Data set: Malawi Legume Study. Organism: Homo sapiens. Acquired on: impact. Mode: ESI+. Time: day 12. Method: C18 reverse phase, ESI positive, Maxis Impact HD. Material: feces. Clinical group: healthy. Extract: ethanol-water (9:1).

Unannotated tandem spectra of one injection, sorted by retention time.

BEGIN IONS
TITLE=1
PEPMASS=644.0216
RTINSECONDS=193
154.0999 4
165.0653 7
178.0264 3
202.1024 4
238.0429 3
238.0810 3
267.9670 5
291.0110 3
292.1095 3
360.2502 4
371.9722 3
416.9536 4
422.3663 3
449.2632 3
450.9439 3
492.3002 3
496.4331 3
509.8432 6
516.8461 3
530.9697 3
568.9813 4
583.0243 4
585.5378 4
602.0236 11
603.0576 5
610.4009 4
617.9736 3
626.5987 4
629.2179 3
637.4114 3
640.7593 4
640.9561 4
641.0040 18
641.2399 3
641.3151 4
644.0120 100
END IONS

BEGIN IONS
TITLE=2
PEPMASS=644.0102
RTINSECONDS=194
158.9920 5
164.9618 5
177.0503 4
187.0995 4
207.1203 4
211.8962 5
229.9141 4
239.0534 9
247.9379 5
262.9658 6
268.9241 4
283.1566 4
285.9372 5
288.8925 5
317.0719 5
323.9932 4
337.1281 4
341.1364 5
343.9974 5
413.1194 5
415.9709 4
451.1830 5
462.9756 4
482.3121 6
498.0380 5
512.2567 5
548.9822 6
562.0045 7
582.0177 6
601.8019 4
602.0312 22
635.0172 5
640.9987 20
641.5005 14
642.4526 5
644.0124 100
END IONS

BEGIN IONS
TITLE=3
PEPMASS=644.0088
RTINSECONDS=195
171.1144 2
176.0502 2
177.0669 2
189.1030 3
210.9209 2
247.9337 2
252.8420 2
258.0505 2
287.0724 2
294.1000 2
312.9113 2
318.0791 2
321.1286 2
332.9487 2
344.1603 2
355.1331 2
372.0831 2
440.8703 2
446.0500 2
462.3843 2
488.2177 2
501.9628 2
525.0424 2
536.9459 2
569.2612 2
595.5300 3
602.0178 7
617.9720 2
640.9002 2
641.0066 14
641.1514 2
641.5114 5
642.0031 2
642.2303 3
642.3530 2
644.0109 100
END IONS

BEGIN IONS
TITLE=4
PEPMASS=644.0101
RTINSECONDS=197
112.9242 4
183.9545 4
185.9467 4
207.9127 4
212.9034 6
270.9137 5
288.9673 4
328.0497 5
347.1927 5
359.9817 4
393.2596 4
405.1845 4
412.2749 4
413.3069 8
417.1847 6
422.1412 4
435.1725 4
439.2761 4
469.3356 4
475.4727 4
501.9945 4
505.1337 4
517.9926 6
519.9442 4
530.9681 5
539.9858 5
549.9390 6
582.0168 9
590.5523 4
602.0233 12
603.0288 6
637.9714 7
641.0063 28
641.5040 12
641.9905 5
644.0109 100
END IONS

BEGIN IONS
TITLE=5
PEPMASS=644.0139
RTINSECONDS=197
85.0277 3
141.8260 4
168.0028 2
175.0154 2
199.0032 2
229.1592 2
257.0921 2
262.0024 2
267.0018 2
341.1367 2
345.1580 2
361.1370 3
395.9977 3
398.8319 2
408.4400 2
412.2956 4
415.0861 2
430.2861 2
431.3008 2
435.0633 2
448.6898 3
449.3025 5
465.1830 3
485.0995 3
493.7245 2
511.3607 2
565.8840 2
571.3415 2
581.9533 4
602.0156 5
639.6777 2
641.0016 15
641.5037 4
642.2745 2
642.3146 3
644.0119 100
END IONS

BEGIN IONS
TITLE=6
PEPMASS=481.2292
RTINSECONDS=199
84.0794 6
120.0822 11
136.1159 5
146.0948 6
159.1187 5
177.0470 7
179.0233 4
187.0922 5
200.0360 7
219.0424 4
221.0986 5
229.0968 4
232.1001 7
248.0516 5
258.1050 5
263.0617 7
276.3170 6
282.0363 7
295.1895 6
299.0814 5
303.1553 7
308.0287 4
337.0993 10
337.2521 5
342.2073 4
349.1386 6
387.2295 5
410.1580 5
414.7405 7
422.0709 6
441.8971 6
442.3267 5
457.1426 6
466.2018 7
472.2807 6
481.2280 100
END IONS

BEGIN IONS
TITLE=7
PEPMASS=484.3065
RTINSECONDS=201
120.0811 6
125.0299 5
163.0581 6
171.0818 6
177.0580 5
190.1044 6
200.0315 7
200.1513 5
204.9825 9
211.1578 6
215.0232 5
215.0737 5
252.9954 5
267.0356 7
277.0161 6
289.1796 5
296.9346 5
298.1222 6
300.0127 6
311.1306 5
332.2048 5
337.0992 7
348.0191 6
349.1522 7
355.1796 5
358.1709 7
378.1644 5
395.1940 5
432.2163 6
438.2932 16
443.1820 5
453.7414 10
481.2228 8
481.2704 6
482.3027 6
484.3015 100
END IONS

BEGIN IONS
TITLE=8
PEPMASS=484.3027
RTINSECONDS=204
129.0673 6
137.0601 4
145.1056 5
149.0920 5
156.0330 5
156.0810 10
156.1032 6
157.0792 9
159.1134 10
161.0613 5
175.0354 5
187.1491 10
204.9723 6
221.0190 6
229.0374 8
237.1181 5
270.1991 6
272.1544 5
277.1184 5
282.1635 6
289.0570 6
293.2215 8
321.1708 5
328.9525 5
337.1137 7
337.1890 6
339.0606 5
365.0928 5
380.2116 5
397.2637 4
402.9980 4
420.2799 7
438.2962 10
443.4835 6
466.2856 6
484.3003 100
END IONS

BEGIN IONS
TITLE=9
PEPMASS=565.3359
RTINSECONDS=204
115.0435 9
123.0472 9
139.0173 7
161.0580 9
176.1293 7
176.9716 6
189.1247 9
192.0710 6
206.1185 36
207.0625 15
207.1230 7
218.1191 42
235.1442 28
244.0652 7
246.1849 6
254.1351 7
261.0081 7
261.1572 27
263.1413 7
275.1379 11
275.1794 29
276.7474 7
294.0355 6
347.1857 8
387.1525 8
397.1657 7
402.0808 7
409.0694 7
461.2798 7
491.6574 9
557.1758 9
562.2590 8
563.3198 13
563.3618 13
563.7497 10
565.3427 100
END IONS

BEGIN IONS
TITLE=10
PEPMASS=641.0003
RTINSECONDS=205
111.0800 14
140.0667 14
156.0103 16
206.1300 16
224.1007 18
226.0777 16
255.9573 16
268.0824 16
276.9896 22
281.2239 16
290.1542 14
331.1237 17
386.1207 16
414.9650 18
423.1252 17
441.2285 16
447.1851 16
452.1242 21
460.9791 16
463.1426 18
505.2936 15
518.0030 20
540.0324 19
542.0176 38
542.2389 18
556.3947 15
562.2101 14
567.6992 19
582.2889 23
594.8030 17
602.0193 100
603.0250 14
622.0358 41
623.1400 17
637.9762 25
640.9987 59
END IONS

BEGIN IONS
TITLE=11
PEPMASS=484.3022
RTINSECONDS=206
76.0426 8
110.0697 10
112.0817 6
117.9971 6
139.0493 4
152.0822 6
156.0736 5
181.0588 5
188.0250 7
192.1011 5
196.1154 5
234.1259 5
236.9562 5
249.1125 5
266.1206 6
307.1075 5
313.2762 5
337.1059 7
358.1655 5
374.1015 5
384.0818 6
399.0343 6
402.2802 6
405.1066 5
409.0289 6
410.0875 5
420.2829 5
438.2952 10
440.3011 7
443.2278 5
446.2851 7
457.1807 5
464.1955 6
465.3840 5
465.8721 5
484.3034 100
END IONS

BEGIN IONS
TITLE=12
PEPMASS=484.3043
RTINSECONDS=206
81.0315 8
86.0971 5
95.0612 5
110.0716 17
132.0866 4
151.1143 4
155.0156 5
156.0784 5
163.0374 4
175.0400 5
176.0878 6
179.0964 4
180.0787 5
194.9312 5
196.9430 5
222.0080 4
228.9624 4
233.1496 5
242.9608 5
244.1942 4
263.9425 7
264.0540 5
279.0666 6
306.0405 4
351.0738 5
357.1640 5
366.9897 4
376.8454 4
407.2533 5
420.3105 6
439.0262 5
439.2983 6
448.2450 6
467.3098 7
482.2917 8
484.3009 100
END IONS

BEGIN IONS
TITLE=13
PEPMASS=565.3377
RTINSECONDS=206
131.0496 9
152.1069 10
160.0096 16
185.1275 9
192.0998 22
206.1166 52
207.1180 10
218.1137 13
223.1365 11
235.1428 25
236.1422 12
256.0504 11
261.1566 38
275.1792 31
291.1290 9
314.0587 11
341.1914 11
386.6552 11
399.1832 9
404.2242 9
415.1883 9
429.2805 15
440.2537 24
468.3802 12
474.1338 10
501.1735 12
505.0589 9
513.3239 12
526.3231 9
534.9924 10
535.5815 11
537.1870 11
544.8708 10
563.2258 10
563.2932 12
565.3370 100
END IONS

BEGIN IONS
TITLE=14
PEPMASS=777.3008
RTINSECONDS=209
88.9103 10
106.0656 10
180.1051 8
182.0887 6
187.0750 6
212.1035 8
235.0439 7
237.0414 8
251.1371 9
255.0378 7
316.0811 9
391.0764 6
404.0815 6
404.3008 6
412.1517 8
413.9820 9
415.1019 11
425.9624 10
435.8703 8
444.5075 8
460.5568 7
463.1877 100
463.5542 7
464.1909 22
465.2282 8
540.0017 6
545.1394 8
622.0291 15
638.1795 7
644.0190 10
644.9696 8
645.0051 6
652.7298 6
654.8903 7
709.7980 6
770.3653 8
END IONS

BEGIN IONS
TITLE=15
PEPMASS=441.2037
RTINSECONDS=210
89.1059 3
145.0270 22
149.0608 8
163.0477 2
177.0102 2
177.0542 100
178.0570 14
179.0632 2
248.1267 6
265.1556 46
266.1139 2
266.1564 3
291.1385 5
292.1302 3
336.0988 2
362.4073 2
441.2041 52
END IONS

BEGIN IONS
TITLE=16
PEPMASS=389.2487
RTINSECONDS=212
86.0976 4
143.0849 4
147.0422 6
159.1174 5
175.1485 4
183.0982 4
183.1189 4
186.9885 4
192.0780 4
207.0777 5
210.8847 4
219.0504 4
219.0704 5
238.9702 4
245.9323 4
256.1193 4
264.1479 5
265.0887 4
269.1041 4
275.1537 4
307.0971 5
319.0045 4
322.8996 4
323.0858 4
325.1039 12
327.2073 4
329.1606 4
344.0504 5
351.0917 7
355.2633 11
359.9967 7
364.9920 5
371.0014 5
373.2675 9
381.9918 5
389.2508 100
END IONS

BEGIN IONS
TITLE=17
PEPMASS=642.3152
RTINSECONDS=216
110.0723 16
166.0842 14
225.9919 15
243.9352 17
253.9095 14
272.2017 17
283.0042 14
330.1572 30
333.1883 18
334.1375 22
350.1617 16
372.9534 14
415.1113 19
415.3323 18
457.9913 21
464.2373 23
469.9186 18
500.7369 14
522.1581 15
526.2505 32
527.8636 18
535.4502 15
537.2385 14
542.0054 16
542.0359 22
543.1867 16
562.0200 15
573.1497 15
582.0152 27
588.1364 20
601.8906 15
602.0266 62
622.0562 16
635.3927 14
640.3712 24
642.3176 100
END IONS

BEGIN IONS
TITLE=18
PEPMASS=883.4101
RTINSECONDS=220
130.0932 5
137.0587 5
140.0414 4
201.0558 15
250.1402 5
256.0584 9
263.0692 7
267.1924 6
280.0753 5
291.0637 15
296.1015 5
297.1124 4
298.1055 8
315.1361 7
323.0903 100
324.0960 16
362.2066 4
395.1643 5
421.1766 5
422.1549 15
423.1640 8
439.1850 39
440.1929 12
468.5372 5
493.0070 6
493.1964 7
527.6613 5
589.2554 10
590.2519 10
606.0312 5
609.7982 5
617.2477 57
618.2546 12
619.2644 5
623.0208 4
883.4102 78
END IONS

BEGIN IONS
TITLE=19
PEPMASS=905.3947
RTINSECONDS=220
136.9117 2
175.0373 2
179.0703 2
205.1024 2
250.1411 2
293.1484 2
296.2340 2
325.0928 2
416.2312 2
432.8746 2
441.1753 2
454.9937 2
472.5117 2
489.1929 4
519.4734 2
568.7476 2
597.2328 6
599.2369 2
601.2774 2
611.3102 2
631.6378 2
639.2394 2
645.2105 2
645.3043 5
657.7347 2
679.3817 2
685.1666 2
749.3354 2
767.3015 2
768.3751 2
784.7167 2
852.1454 2
889.3680 2
890.3990 2
898.7361 2
905.3922 100
END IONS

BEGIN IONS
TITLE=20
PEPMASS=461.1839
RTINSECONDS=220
88.0230 6
109.0308 6
135.0639 6
145.9602 7
150.0599 7
166.0796 7
173.1289 11
177.0198 7
177.1259 6
178.9983 7
183.9517 7
186.9914 9
198.0167 9
215.1776 6
225.9939 7
257.0262 7
271.0276 6
301.6816 9
303.2280 9
307.1486 7
310.2219 7
343.1092 7
347.0300 6
352.0833 7
355.0838 10
372.1542 19
379.1491 7
385.1638 9
387.0388 7
393.1644 12
403.0044 7
412.0179 6
423.2593 7
442.2605 7
454.2223 7
461.1889 100
END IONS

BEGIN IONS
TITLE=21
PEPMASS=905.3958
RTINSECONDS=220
86.0972 3
138.0483 2
162.0503 2
165.0608 2
177.0587 3
270.0561 3
274.1491 3
279.1932 2
326.1366 3
345.0866 2
371.0125 3
416.4673 3
502.4050 2
556.6035 2
564.7521 4
597.2039 3
597.2227 3
598.2457 3
600.9727 4
611.2451 7
614.7217 3
622.0292 4
631.0031 2
632.3083 4
668.2582 3
677.9799 3
732.1280 3
750.2153 2
773.4135 4
813.7382 3
872.2564 3
875.0785 3
890.3650 2
902.9780 3
903.3770 3
905.3944 100
END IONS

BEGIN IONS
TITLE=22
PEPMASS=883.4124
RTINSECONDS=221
176.0573 11
186.0953 9
227.9641 9
250.1443 25
256.0605 10
264.7757 10
291.0722 14
297.1201 10
312.0518 13
323.0168 11
323.0916 100
323.1978 9
324.0933 24
420.1143 10
422.1608 36
423.1734 22
424.1688 11
439.1929 34
440.1844 18
526.0911 10
532.1318 10
532.6305 10
575.8086 11
589.2589 12
601.5897 9
615.2280 22
616.2363 12
617.2486 68
618.2706 19
625.7682 10
717.2981 12
804.5452 11
816.8560 10
842.2930 11
864.2014 9
883.4113 87
END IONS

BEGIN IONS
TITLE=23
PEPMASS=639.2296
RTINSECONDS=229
161.1340 7
187.0078 7
211.1362 7
216.1371 7
241.0949 7
248.9238 8
255.8052 9
277.0895 8
283.1000 11
293.1457 9
305.9503 6
307.9489 6
328.1508 9
337.1154 13
355.1245 6
357.1516 11
365.0141 6
367.1721 10
383.0967 6
417.2322 6
424.1734 10
427.0907 6
501.9903 8
508.2066 8
524.1819 7
546.2214 7
552.9539 6
572.9968 7
586.0764 7
602.0133 23
622.0359 8
624.2478 7
629.8124 7
636.7007 7
637.2349 8
639.2357 100
END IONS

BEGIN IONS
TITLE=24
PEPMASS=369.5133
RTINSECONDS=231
161.1007 35
167.0156 39
183.1173 34
191.9548 39
216.9898 37
245.9321 36
246.0661 41
247.9346 59
254.9290 53
256.0430 33
282.1418 37
289.1567 47
289.9375 36
294.9606 48
305.0540 39
306.0201 30
317.2350 43
329.6618 35
329.9171 31
331.9906 34
339.0023 93
347.9971 39
348.6971 35
348.7328 37
349.0002 100
349.9531 35
353.2513 49
355.2692 41
358.0179 43
359.0833 36
END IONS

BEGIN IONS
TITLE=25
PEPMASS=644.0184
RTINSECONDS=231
123.0457 5
142.0207 5
151.1132 6
168.0682 5
201.0518 5
206.1170 5
227.1421 4
235.0583 5
249.9536 4
254.2066 7
255.2199 6
271.0381 4
287.6910 5
294.2041 5
299.2290 6
304.1345 5
317.9968 5
339.1024 8
354.1360 5
365.8987 5
372.1512 5
395.0142 5
408.4034 5
413.1975 4
444.1431 4
495.5075 6
519.2628 5
547.6700 5
572.9879 6
602.0190 10
602.7728 5
603.0322 5
621.9778 4
639.8525 5
640.9966 19
644.0104 100
END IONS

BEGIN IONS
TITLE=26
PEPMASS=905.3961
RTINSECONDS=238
165.0885 5
186.0606 6
235.1002 7
263.1203 7
314.9921 8
316.1417 5
380.0535 6
391.2792 6
429.7389 6
431.2695 7
457.2666 6
475.1834 7
498.6622 7
530.3393 6
614.2606 6
628.7243 6
653.3016 8
654.7155 6
656.1661 6
659.5338 6
676.9145 7
677.7865 7
682.2929 6
691.0743 5
707.8177 6
741.5090 6
768.3285 7
792.8914 6
861.4241 7
877.3410 7
889.3405 6
901.3763 9
902.3858 9
903.0116 5
903.3962 12
905.3927 100
END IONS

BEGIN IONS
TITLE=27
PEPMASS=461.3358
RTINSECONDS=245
97.0973 11
102.0534 13
115.0589 8
130.0506 12
133.0316 8
139.0689 8
149.0502 8
149.1319 12
177.0527 17
190.9186 9
197.0660 8
206.0816 12
206.1178 100
207.1179 15
211.0917 8
216.1157 7
224.9792 10
245.9327 9
254.0745 9
261.1832 8
263.1393 11
275.1412 13
275.1740 30
276.1162 10
289.1247 7
295.2190 7
304.1276 9
317.1172 13
324.7664 8
343.1665 11
368.8315 12
385.3003 10
393.6760 11
427.5145 7
458.2865 8
461.3360 28
END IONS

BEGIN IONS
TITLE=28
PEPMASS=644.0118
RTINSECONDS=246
132.0397 4
145.0323 5
165.0879 4
175.1181 6
177.0131 4
177.0585 5
180.1125 4
190.0496 5
198.0572 6
225.0634 4
225.0840 5
255.2173 4
261.8978 7
266.9478 5
285.1147 4
287.9542 4
313.7800 4
366.9164 5
391.6587 5
398.0578 4
441.1818 5
446.2269 6
453.2404 5
470.2163 5
506.1141 4
534.9837 5
552.1964 4
557.5473 7
577.6157 10
602.0221 7
603.6887 5
641.0134 23
641.5117 10
641.6993 5
642.3906 7
644.0092 100
END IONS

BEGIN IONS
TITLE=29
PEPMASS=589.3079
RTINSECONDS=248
135.1211 4
143.1208 4
144.0818 4
164.0720 5
283.1496 5
294.2201 4
303.1689 6
318.1550 8
323.1715 4
333.1846 11
334.1842 4
343.1654 100
344.1727 9
346.1943 6
347.2648 4
348.2055 10
373.6866 4
394.2156 4
406.2116 4
413.1412 4
429.2247 4
439.2083 4
462.1863 4
464.2216 11
465.2235 15
466.2355 15
467.2462 5
475.2798 4
490.1650 5
521.2577 4
558.0146 5
571.3223 4
586.0583 11
587.2342 4
587.2894 7
589.3014 36
END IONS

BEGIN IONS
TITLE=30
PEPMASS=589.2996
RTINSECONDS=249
125.9863 5
140.0677 7
187.1059 5
197.0150 6
199.1982 5
210.1178 5
271.0934 5
278.9187 5
299.1335 6
301.1638 5
325.2268 5
332.1748 5
333.1873 10
343.1645 100
344.1665 34
346.1944 9
348.2056 6
349.2133 6
379.1241 6
411.2224 5
420.2270 6
421.2278 9
422.2410 7
441.2472 5
459.0950 5
464.2188 17
465.2275 19
466.2351 18
467.2407 20
468.2360 5
526.9888 5
558.0104 6
586.0480 15
587.2689 8
587.2958 8
589.3044 65
END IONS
